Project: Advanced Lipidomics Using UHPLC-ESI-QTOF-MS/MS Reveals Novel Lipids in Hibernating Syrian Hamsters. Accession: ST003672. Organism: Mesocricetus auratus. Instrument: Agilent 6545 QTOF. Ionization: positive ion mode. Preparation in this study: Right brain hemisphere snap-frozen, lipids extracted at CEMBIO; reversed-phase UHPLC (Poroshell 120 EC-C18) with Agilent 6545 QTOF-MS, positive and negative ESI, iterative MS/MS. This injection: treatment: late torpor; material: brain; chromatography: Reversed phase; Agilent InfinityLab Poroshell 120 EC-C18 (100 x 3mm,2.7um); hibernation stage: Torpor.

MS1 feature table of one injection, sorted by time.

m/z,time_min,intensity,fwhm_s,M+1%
871.744,13.15,1.3e3,18,-
158.154,13.15,8.7e2,142,-
270.000,13.15,8.7e2,47,-
969.715,13.15,7.2e2,8,-
677.689,13.15,6.5e2,7,-
496.984,13.15,6.5e2,29,-
361.223,13.15,5.7e2,20,-
599.460,13.15,5.5e2,27,-
126.127,13.17,2.2e3,372,-
796.786,13.17,1.0e3,8,-
495.478,13.17,6.6e2,4,-
221.117,13.17,6.4e2,19,-
550.627,13.17,5.3e2,13,-
165.138,13.17,5.2e2,6,-
800.975,13.17,5.1e2,4,-
286.960,13.17,4.7e2,10,-
725.676,13.19,2.8e3,7,53
740.676,13.19,2.7e3,9,53
684.650,13.19,1.4e3,6,49
689.605,13.19,1.1e3,5,-
761.604,13.19,1.0e3,7,48
745.631,13.19,9.2e2,12,51
705.578,13.19,7.3e2,4,-
1480.468,13.19,7.3e2,4,-
1112.903,13.19,7.0e2,7,-
212.200,13.19,6.9e2,15,-
228.196,13.19,5.8e2,11,-
764.760,13.20,7.6e2,14,-
629.503,13.20,5.4e2,13,-
922.829,13.20,4.4e2,9,-
766.692,13.22,1.8e3,10,-
617.004,13.22,4.9e2,8,-
870.740,13.24,1.7e3,17,-
787.621,13.24,9.0e2,7,67
210.196,13.24,9.0e2,164,-
891.669,13.24,8.9e2,17,62
771.647,13.24,8.4e2,14,-
393.298,13.24,7.2e2,111,-
882.978,13.24,6.5e2,26,-
525.015,13.24,6.4e2,12,-
586.458,13.24,5.9e2,24,-
949.889,13.24,5.7e2,43,-
415.273,13.24,5.2e2,30,-
320.294,13.24,5.2e2,11,-
183.185,13.24,4.6e2,5,-
877.844,13.25,1.9e3,7,74
875.694,13.25,1.3e3,13,62
116.107,13.25,6.3e2,12,-
872.747,13.25,6.2e2,12,-
790.589,13.25,5.5e2,8,-
792.707,13.27,3.1e3,9,-
1086.888,13.27,1.7e3,7,62
797.663,13.27,1.2e3,11,63
226.992,13.27,9.2e2,18,-
879.811,13.27,5.8e2,15,-
846.622,13.27,5.3e2,7,-
813.637,13.29,1.0e3,13,-
935.839,13.29,1.0e3,40,84
1013.848,13.29,7.8e2,7,-
866.791,13.29,7.7e2,19,-
337.180,13.29,7.5e2,9,-
367.033,13.29,6.3e2,16,-
409.003,13.29,5.3e2,5,-
787.019,13.29,5.3e2,14,-
951.756,13.30,1.6e3,5,80
695.669,13.30,1.3e3,21,-
110.084,13.30,9.9e2,52,-
959.839,13.30,9.1e2,6,-
271.973,13.30,8.2e2,53,-
374.328,13.30,7.0e2,29,-
1573.425,13.32,3.0e3,5,139
1572.426,13.32,1.9e3,4,-
818.723,13.32,1.7e3,11,-
823.678,13.32,6.4e2,8,-
469.315,13.32,6.1e2,51,-
297.986,13.32,5.0e2,19,-
896.769,13.34,1.8e3,6,-
300.988,13.34,9.8e2,341,-
917.699,13.34,7.8e2,5,-
894.816,13.34,4.7e2,9,-
333.299,13.34,4.7e2,10,-
766.774,13.35,2.2e3,7,52
889.710,13.35,8.5e2,14,-
132.138,13.35,7.6e2,122,-
1032.839,13.35,7.5e2,10,-
905.684,13.35,7.3e2,18,-
318.279,13.35,7.1e2,52,-
379.281,13.35,6.1e2,24,-
525.015,13.35,6.1e2,16,-
652.655,13.35,5.2e2,20,-
949.855,13.35,4.9e2,11,-
754.691,13.37,2.5e3,15,47
950.801,13.37,1.9e3,9,-
509.492,13.37,1.7e3,4,-
862.832,13.37,1.6e3,4,63
810.801,13.37,1.4e3,11,56
955.757,13.37,1.1e3,9,55
708.709,13.37,9.6e2,18,48
775.621,13.37,7.1e2,15,-
778.776,13.37,6.8e2,7,-
309.228,13.37,6.7e2,16,-
177.014,13.37,6.1e2,25,-
703.620,13.39,2.1e3,5,51
698.665,13.39,1.9e3,7,55
885.762,13.39,1.6e3,17,55
719.594,13.39,1.1e3,6,-
453.430,13.39,8.4e2,6,-
880.800,13.39,7.7e2,13,78
1006.821,13.39,6.7e2,7,-
449.034,13.39,5.6e2,25,-
904.891,13.40,1.8e3,9,63
1005.951,13.40,1.2e3,13,69
888.850,13.40,1.0e3,5,-
785.663,13.40,1.0e3,15,51
801.636,13.40,9.2e2,11,60
392.990,13.40,7.3e2,15,-
481.024,13.40,6.1e2,7,-
270.996,13.40,4.9e2,16,-
103.955,13.40,4.9e2,6,-
565.966,13.40,4.6e2,11,-
780.707,13.42,2.1e3,14,-
839.653,13.42,5.8e2,10,-
760.578,13.42,5.3e2,23,-
852.787,13.42,4.4e2,5,-
126.111,13.44,2.9e3,388,-
707.702,13.44,1.7e3,20,-
136.112,13.44,6.1e2,38,-
521.336,13.44,4.8e2,9,-
550.989,13.44,4.5e2,9,-
276.144,13.45,2.2e3,435,-
993.834,13.45,2.0e3,11,-
965.812,13.45,1.6e3,10,89
951.803,13.45,1.4e3,11,-
971.731,13.45,9.7e2,9,-
336.311,13.45,7.4e2,94,-
571.431,13.45,4.6e2,9,-
349.020,13.45,4.5e2,11,-
806.722,13.47,2.3e3,12,-
811.678,13.47,1.3e3,12,48
827.652,13.47,1.1e3,13,47
345.232,13.47,8.2e2,288,-
283.011,13.47,8.0e2,298,-
864.842,13.47,6.3e2,4,-
549.972,13.47,5.1e2,9,-
256.299,13.47,4.9e2,14,-
457.289,13.47,4.8e2,8,-
703.537,13.47,4.8e2,11,-
873.765,13.49,2.8e3,17,-
898.771,13.49,1.6e3,17,-
479.405,13.49,1.1e3,364,-
709.683,13.49,1.1e3,21,-
832.737,13.49,9.3e2,13,-
172.096,13.49,7.6e2,13,-
356.333,13.49,5.7e2,6,-
168.149,13.49,5.2e2,6,-
485.441,13.49,5.2e2,5,-
522.952,13.49,5.1e2,6,-
258.278,13.49,5.0e2,6,-
1646.444,13.50,1.3e3,5,151
903.726,13.50,1.1e3,16,56
700.626,13.50,1.0e3,4,-
170.998,13.50,5.4e2,8,-
416.373,13.50,5.3e2,10,-
790.587,13.52,6.4e2,103,-
898.969,13.52,5.3e2,6,-
639.002,13.52,5.2e2,48,-
184.133,13.52,5.0e2,8,-
874.769,13.54,1.7e3,14,-
242.974,13.54,8.3e2,259,-
251.185,13.54,7.1e2,12,-
710.685,13.54,6.0e2,12,-
268.299,13.54,5.6e2,12,-
122.097,13.54,5.4e2,10,-
296.294,13.54,5.3e2,8,-
780.791,13.55,1.4e3,8,47
148.097,13.55,5.3e2,14,-
300.289,13.55,5.2e2,8,-
186.995,13.57,2.8e3,362,-
773.662,13.57,2.4e3,10,53
789.636,13.57,2.1e3,11,49
792.790,13.57,8.2e2,12,74
528.435,13.57,5.4e2,9,-
613.477,13.57,5.3e2,8,-
440.358,13.57,5.1e2,24,-
866.799,13.57,4.8e2,7,-
157.975,13.57,4.5e2,8,-
1015.864,13.59,1.5e3,12,78
717.636,13.59,8.3e2,4,-
523.509,13.59,6.8e2,4,-
215.983,13.59,6.4e2,22,-
753.707,13.60,3.4e3,6,47
159.000,13.60,1.4e3,350,-
712.681,13.60,9.8e2,5,-
144.102,13.60,6.3e2,28,-
120.984,13.60,5.2e2,9,-
922.854,13.60,4.6e2,7,-
166.122,13.60,4.6e2,15,-
953.812,13.62,1.6e3,18,62
405.368,13.62,1.3e3,356,-
226.989,13.62,1.0e3,11,-
374.328,13.62,6.8e2,63,-
893.827,13.62,5.4e2,7,-
123.091,13.62,4.5e2,16,-
799.678,13.64,2.0e3,9,53
815.652,13.64,1.6e3,9,57
128.126,13.64,1.5e3,13,-
465.388,13.64,8.4e2,57,-
171.138,13.64,7.5e2,7,-
240.154,13.64,6.0e2,26,-
813.011,13.64,6.0e2,27,-
549.972,13.64,5.3e2,9,-
523.433,13.64,5.2e2,9,-
774.982,13.64,5.0e2,19,-
905.875,13.65,2.7e3,8,66
721.717,13.65,2.0e3,22,62
963.814,13.65,1.2e3,5,-
449.395,13.65,1.0e3,346,-
341.397,13.65,7.6e2,8,-
162.112,13.65,7.0e2,31,-
392.355,13.65,6.2e2,23,-
912.782,13.65,5.3e2,11,-
521.336,13.65,5.1e2,8,-
919.713,13.67,2.2e3,7,74
825.695,13.67,2.0e3,11,53
841.668,13.67,1.7e3,9,56
937.801,13.67,1.0e3,4,88
847.821,13.67,8.3e2,10,-
699.639,13.67,8.2e2,11,-
877.725,13.67,7.1e2,8,-
329.019,13.67,6.6e2,41,-
893.698,13.67,6.0e2,5,-
101.060,13.67,5.6e2,21,-
228.196,13.67,5.6e2,10,-
908.864,13.67,4.9e2,11,-
903.740,13.69,2.5e3,7,45
872.770,13.69,1.5e3,7,-
226.993,13.69,1.0e3,12,-
102.092,13.69,7.8e2,121,-
851.709,13.69,7.6e2,14,-
964.871,13.69,7.3e2,28,-
309.228,13.69,6.9e2,11,-
469.314,13.69,4.8e2,5,-
846.754,13.70,1.8e3,13,-
323.043,13.70,7.5e2,303,-
652.411,13.70,7.4e2,331,-
177.013,13.70,5.8e2,31,-
436.386,13.70,5.1e2,7,-
312.362,13.72,1.0e3,358,-
427.388,13.72,6.6e2,43,-
979.793,13.72,6.5e2,6,80
797.016,13.72,4.6e2,5,-
383.028,13.74,6.4e2,21,-
187.031,13.74,5.5e2,15,-
977.886,13.74,5.3e2,10,-
702.972,13.74,4.9e2,32,-
131.162,13.75,1.3e3,362,-
867.684,13.75,8.8e2,9,44
659.513,13.75,8.6e2,249,-
878.823,13.75,7.3e2,14,87
214.983,13.75,5.9e2,7,-
921.859,13.75,5.6e2,16,-
150.127,13.75,4.7e2,6,-
890.865,13.77,1.8e3,5,-
891.866,13.77,1.6e3,5,-
838.831,13.77,8.6e2,11,-
199.186,13.77,8.5e2,111,-
477.311,13.77,7.8e2,52,-
371.230,13.77,5.9e2,11,-
724.517,13.77,5.7e2,13,-
279.159,13.77,5.7e2,23,-
457.289,13.77,5.2e2,20,-
333.299,13.77,5.0e2,24,-
794.806,13.79,1.9e3,11,58
723.698,13.79,1.8e3,12,51
429.377,13.79,1.1e3,200,-
409.003,13.79,7.1e2,272,-
458.326,13.79,5.4e2,9,-
866.797,13.79,5.3e2,7,-
484.383,13.79,5.2e2,11,-
673.528,13.79,4.7e2,5,-
787.678,13.80,2.5e3,14,54
803.652,13.80,2.0e3,13,67
192.138,13.80,6.5e2,7,-
776.572,13.80,6.2e2,35,-
168.149,13.80,6.1e2,14,-
270.968,13.80,5.3e2,8,-
726.696,13.82,2.5e3,6,47
747.626,13.82,1.4e3,5,-
1113.951,13.82,6.8e2,6,96
453.165,13.82,5.5e2,21,-
221.117,13.82,5.4e2,16,-
372.346,13.82,5.3e2,7,-
361.365,13.82,5.1e2,13,-
808.738,13.84,3.3e3,14,-
731.651,13.84,2.2e3,6,51
537.526,13.84,1.5e3,5,-
829.668,13.84,1.4e3,13,68
908.831,13.84,1.0e3,10,68
556.996,13.84,6.4e2,86,-
586.459,13.84,5.8e2,40,-
834.754,13.85,2.4e3,13,-
813.693,13.85,1.7e3,12,53
855.684,13.85,1.1e3,15,61
932.920,13.85,9.7e2,14,90
963.869,13.85,8.0e2,47,-
866.982,13.85,5.7e2,31,-
735.733,13.87,1.1e3,15,73
550.628,13.87,6.5e2,53,-
1019.966,13.87,5.3e2,11,79
484.409,13.87,5.2e2,27,-
651.646,13.87,4.9e2,5,-
101.107,13.89,2.3e3,391,-
839.710,13.89,1.3e3,12,64
128.126,13.89,1.1e3,10,-
927.808,13.89,1.0e3,16,-
993.844,13.89,7.3e2,12,-
358.367,13.89,6.3e2,10,-
466.369,13.89,6.0e2,23,-
120.984,13.89,5.8e2,21,-
381.340,13.89,5.8e2,44,-
187.031,13.89,5.7e2,6,-
921.860,13.89,5.5e2,37,93
703.537,13.89,4.5e2,13,-
931.757,13.90,8.4e2,8,-
228.196,13.90,6.5e2,31,-
787.019,13.90,6.3e2,7,-
300.289,13.90,5.3e2,6,-
865.725,13.90,5.1e2,8,-
699.595,13.90,4.9e2,32,-
888.899,13.90,4.5e2,7,-
948.781,13.92,9.4e2,5,-
892.878,13.92,9.3e2,10,-
926.801,13.92,8.6e2,19,-
860.769,13.92,8.2e2,17,-
416.373,13.92,6.3e2,23,-
481.024,13.92,6.2e2,33,-
980.932,13.92,5.3e2,6,-
992.906,13.92,5.2e2,12,-
928.815,13.94,6.1e2,8,-
950.887,13.94,5.7e2,8,-
936.903,13.94,5.7e2,15,-
321.228,13.94,4.9e2,15,-
256.300,13.94,4.7e2,10,-
829.002,13.94,4.6e2,13,-
349.019,13.94,4.5e2,5,-
226.989,13.95,9.3e2,9,-
320.294,13.95,5.6e2,11,-
696.437,13.95,5.2e2,22,-
498.400,13.95,5.0e2,15,-
991.902,13.97,7.3e2,9,-
542.428,13.97,5.6e2,7,-
737.713,13.99,8.6e2,32,-
298.962,13.99,7.7e2,10,-
262.981,13.99,7.1e2,8,-
122.096,13.99,5.9e2,16,-
214.982,13.99,5.0e2,9,-
667.644,13.99,5.0e2,8,-
214.011,13.99,4.7e2,8,-
454.372,14.00,5.1e2,8,-
128.126,14.02,1.4e3,12,-
226.993,14.02,1.3e3,9,-
256.977,14.02,8.8e2,162,-
319.283,14.02,6.5e2,40,-
617.007,14.02,4.7e2,9,-
239.022,14.04,1.0e3,340,-
808.822,14.04,8.6e2,9,-
716.551,14.04,7.3e2,293,-
240.153,14.04,6.3e2,13,-
797.017,14.04,5.6e2,9,-
341.397,14.04,5.1e2,11,-
898.972,14.04,4.9e2,15,-
895.714,14.05,1.4e3,8,64
251.184,14.05,7.3e2,12,-
268.299,14.05,7.2e2,72,-
117.147,14.05,7.0e2,58,-
787.017,14.05,6.0e2,20,-
738.716,14.05,6.0e2,16,-
361.365,14.05,5.0e2,6,-
606.459,14.05,4.5e2,7,-
874.785,14.07,3.0e3,9,-
879.741,14.07,1.4e3,10,74
820.821,14.07,6.5e2,8,-
485.440,14.07,6.1e2,53,-
469.317,14.07,5.5e2,13,-
715.011,14.07,4.8e2,13,-
781.739,14.09,2.2e3,7,57
740.712,14.09,7.9e2,5,-
477.030,14.09,6.5e2,31,-
553.530,14.09,6.4e2,23,-
351.193,14.09,5.8e2,6,-
116.107,14.09,5.4e2,11,-
827.710,14.10,1.9e3,12,71
853.725,14.10,1.8e3,12,50
843.683,14.10,1.7e3,12,59
869.699,14.10,1.5e3,11,59
269.999,14.10,7.1e2,43,-
436.268,14.10,4.8e2,9,-
343.132,14.10,4.7e2,12,-
226.186,14.10,4.6e2,8,-
477.310,14.12,7.1e2,122,-
